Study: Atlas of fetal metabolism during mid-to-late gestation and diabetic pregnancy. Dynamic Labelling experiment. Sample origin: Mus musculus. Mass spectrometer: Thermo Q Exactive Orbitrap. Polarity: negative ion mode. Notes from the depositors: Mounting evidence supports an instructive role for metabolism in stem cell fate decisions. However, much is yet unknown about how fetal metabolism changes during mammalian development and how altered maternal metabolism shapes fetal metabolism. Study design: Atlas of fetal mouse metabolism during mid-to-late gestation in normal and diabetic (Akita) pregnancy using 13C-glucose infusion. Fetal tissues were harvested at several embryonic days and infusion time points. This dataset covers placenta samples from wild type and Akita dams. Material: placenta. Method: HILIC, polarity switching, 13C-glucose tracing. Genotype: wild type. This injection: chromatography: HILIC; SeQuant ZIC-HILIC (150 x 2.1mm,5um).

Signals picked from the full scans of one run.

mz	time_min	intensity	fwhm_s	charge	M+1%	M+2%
304.0595	9.83	3.0e5	16	-	-	-
293.5327	9.83	2.4e5	19	-	-	-
338.0470	9.83	2.3e5	13	1	10	-
640.1370	9.88	1.1e6	16	1	23	7
554.1205	9.88	3.7e5	16	1	22	-
118.9404	9.93	8.5e5	26	-	-	-
216.9080	9.93	8.4e5	13	-	-	-
98.9543	9.93	7.4e5	23	-	-	-
174.9359	9.93	7.1e5	13	-	-	-
252.9135	9.93	5.5e5	10	-	-	-
194.9260	9.93	4.9e5	10	-	-	-
827.2641	9.93	4.8e5	23	1	34	10
170.9953	9.93	2.2e5	111	-	-	-
261.0717	9.99	4.7e5	13	1	9	-
353.0028	9.99	2.6e5	20	1	7	-
94.9791	10.15	2.0e6	10	-	-	-
154.9458	10.15	4.5e5	34	-	-	-
172.9564	10.21	6.4e5	34	-	-	-
604.0671	10.33	1.3e6	21	1	20	7
301.5300	10.33	4.0e5	21	2	20	-
442.0149	10.38	1.4e6	21	1	11	3
78.9575	10.38	3.1e5	51	-	-	-
482.9588	10.43	1.5e6	18	1	10	4
402.9929	10.43	3.3e5	18	1	10	-
116.9269	10.50	6.8e5	24	-	-	-
129.0177	10.56	7.8e5	31	1	8	3
85.0279	10.56	2.7e5	31	1	9	-
173.0075	10.61	8.6e5	21	1	7	4
535.0814	10.61	5.8e5	17	2	41	-
356.3854	10.61	2.4e5	17	3	40	-
191.0181	10.67	3.0e7	20	1	8	5
111.0071	10.67	5.7e6	20	1	9	3
87.0072	10.67	6.1e5	16	1	5	-
294.9919	10.67	4.9e5	20	1	6	8
481.9747	10.67	4.0e5	16	1	11	-
234.9821	10.67	3.7e5	17	1	9	-
213.0001	10.67	3.1e5	17	1	9	-
94.9791	10.73	2.3e6	41	-	-	-
338.9870	10.83	1.6e6	20	1	9	5
345.0071	10.83	2.8e5	20	-	-	-
341.9970	10.83	2.7e5	20	1	9	10
360.9690	10.83	2.2e5	20	1	9	-
94.9791	10.89	2.2e6	24	-	-	-
264.9508	10.89	2.4e5	24	-	-	-
116.9270	11.36	2.6e6	45	-	-	-
194.9043	11.36	2.4e6	45	-	-	-
195.9043	11.36	3.9e5	45	1	8	3
272.8821	11.36	3.8e5	45	-	-	-
117.9271	11.36	2.7e5	45	1	7	-
521.9806	11.41	6.4e5	17	1	12	4
579.0241	11.41	3.2e5	18	1	18	-
94.9791	11.59	2.2e6	14	-	-	-
117.9270	11.82	2.2e5	62	-	-	-
116.9269	11.87	2.1e6	68	-	-	-
194.9043	11.87	1.9e6	68	-	-	-
272.8820	11.87	3.0e5	71	-	-	-
195.9043	11.87	2.9e5	68	-	-	-
228.9304	11.93	4.3e5	133	-	-	-
323.1444	12.21	4.5e5	24	1	12	-
188.9378	12.21	2.2e5	424	-	-	-
159.1122	12.28	3.2e5	17	1	7	-
162.9587	12.50	3.0e5	170	-	-	-
320.0607	12.67	2.1e6	14	1	12	-
302.0503	12.67	1.8e6	14	1	12	2
342.0424	12.67	6.3e5	14	1	11	-
240.0500	12.67	5.9e5	14	1	11	-
216.0499	12.67	3.4e5	14	1	7	-
364.0245	12.67	3.1e5	14	1	12	-
386.0063	12.67	2.4e5	14	-	-	-
145.0965	12.95	8.7e6	20	1	7	-
313.1843	12.95	1.4e6	23	1	12	1
185.0891	12.95	3.1e5	30	1	7	-
319.0618	12.95	2.5e5	20	-	-	-
291.0538	12.95	2.3e5	23	1	7	-
94.9791	13.44	2.4e6	13	-	-	-
173.1028	13.55	4.6e6	23	1	6	-
131.0810	13.55	1.8e6	23	1	5	-
172.9564	13.55	9.8e5	373	-	-	-
154.9458	13.55	7.0e5	370	-	-	-
195.0848	13.55	6.3e5	23	1	6	-
178.0581	13.55	4.1e5	23	1	6	-
235.0774	13.55	2.5e5	23	-	-	-
94.9791	13.72	2.6e6	17	1	0	-
94.9791	13.83	2.6e6	36	1	0	-
162.9587	14.11	2.9e5	168	-	-	-
187.1185	14.50	1.0e6	24	1	7	-
94.9914	14.95	6.1e5	120	-	-	-
94.9792	15.06	2.4e6	17	-	-	-
94.9915	15.24	6.6e5	17	-	-	-
94.9792	15.35	2.4e6	17	-	-	-
94.9791	16.24	2.5e6	56	-	-	-
94.9915	16.79	1.1e6	93	-	-	-
94.9915	17.17	1.1e6	23	-	-	-
94.9915	17.44	1.2e6	16	-	-	-
94.9791	17.66	2.5e6	59	-	-	-
94.9792	17.93	2.4e6	16	-	-	-
94.9915	18.15	1.4e6	43	-	-	-
314.8845	18.42	2.3e5	454	-	-	-
94.9915	18.80	1.5e6	42	-	-	-
94.9915	19.19	1.6e6	30	-	-	-
94.9914	19.46	1.6e6	10	-	-	-
254.9179	19.79	2.5e5	460	-	-	-
94.9914	20.33	1.7e6	78	-	-	-
154.9582	20.65	6.0e5	406	-	-	-
328.9235	20.65	4.1e5	393	1	15	-
94.9791	20.71	2.5e6	58	-	-	-
406.9004	20.71	3.5e5	134	-	-	-
94.9915	20.76	1.7e6	29	-	-	-
250.9464	20.92	3.7e5	396	-	-	-
172.9687	20.98	3.4e5	399	-	-	-
94.9792	21.58	2.4e6	20	-	-	-
94.9792	21.80	2.3e6	16	-	-	-
94.9915	21.80	1.8e6	128	-	-	-
120.9707	22.13	3.6e5	426	-	-	-
94.9791	22.89	4.5e6	52	-	-	-
109.0391	22.89	1.3e6	170	1	5	-
76.9685	22.89	9.0e5	933	-	-	-
83.0235	22.89	8.7e5	147	1	3	-
148.0500	22.89	4.1e5	170	-	-	-
134.0343	22.89	3.7e5	144	-	-	-
98.0232	22.89	3.6e5	144	-	-	-
122.0343	22.89	3.6e5	141	1	5	10
136.0500	22.89	3.5e5	144	-	-	-
824.7214	22.89	3.4e5	17	-	-	-
91.0286	22.89	3.3e5	170	-	-	-
930.6855	22.89	2.8e5	13	-	-	-
718.7573	22.89	2.6e5	13	-	-	-
86.0232	22.89	2.5e5	131	-	-	-
107.0235	22.89	2.4e5	147	-	-	-
125.0340	22.89	2.3e5	118	-	-	-
140.9765	22.95	2.4e6	75	-	-	-
106.0395	22.95	1.9e6	196	1	5	2
132.0551	22.95	4.1e5	245	-	-	-
96.9867	22.95	4.0e5	47	-	-	-
105.0442	22.95	3.1e5	151	-	-	-
107.0347	22.95	2.9e5	261	-	-	-
120.0551	22.95	2.2e5	147	-	-	-
82.0283	22.95	2.2e5	147	-	-	-
130.0394	22.95	2.2e5	144	-	-	-
283.2630	23.00	7.3e6	13	1	19	2
255.2317	23.00	6.4e6	13	1	18	-
325.1827	23.00	3.1e6	13	1	18	4
311.1673	23.00	2.1e6	13	1	18	-
339.1981	23.00	1.0e6	10	1	19	-
95.9786	23.00	8.1e5	16	-	-	-
172.9563	23.00	7.0e5	13	-	-	-
96.9759	23.00	5.6e5	16	-	-	-
134.9715	23.00	5.4e5	16	-	-	-
154.9581	23.00	5.1e5	16	-	-	-
154.9457	23.00	4.9e5	13	-	-	-
281.2473	23.00	3.5e5	10	-	-	-
170.9952	23.00	3.0e5	16	-	-	-
297.1515	23.00	2.9e5	13	-	-	-
172.9687	23.00	2.8e5	16	-	-	-
194.9508	23.00	2.6e5	16	-	-	-
148.9509	23.00	2.3e5	10	-	-	-
250.9464	23.00	2.3e5	10	-	-	-
254.9178	23.00	2.3e5	16	-	-	-
135.9434	23.05	1.8e6	17	1	4	38
235.1200	23.05	1.2e6	13	1	13	-
94.9914	23.05	1.1e6	20	-	-	-
206.0453	23.05	4.2e5	27	-	-	-
312.0098	23.05	3.0e5	30	1	6	-
136.9413	23.05	2.4e5	13	-	-	-
205.1583	23.16	4.0e5	13	-	-	-
336.3256	23.16	3.6e5	13	-	-	-
94.9791	24.08	1.9e6	55	-	-	-
101.0592	24.20	5.0e5	48	-	-	-
101.0592	24.60	5.2e5	24	-	-	-
101.0592	25.17	5.3e5	38	-	-	-
101.0592	25.98	5.4e5	27	-	-	-
171.9588	26.38	1.0e6	113	-	-	-
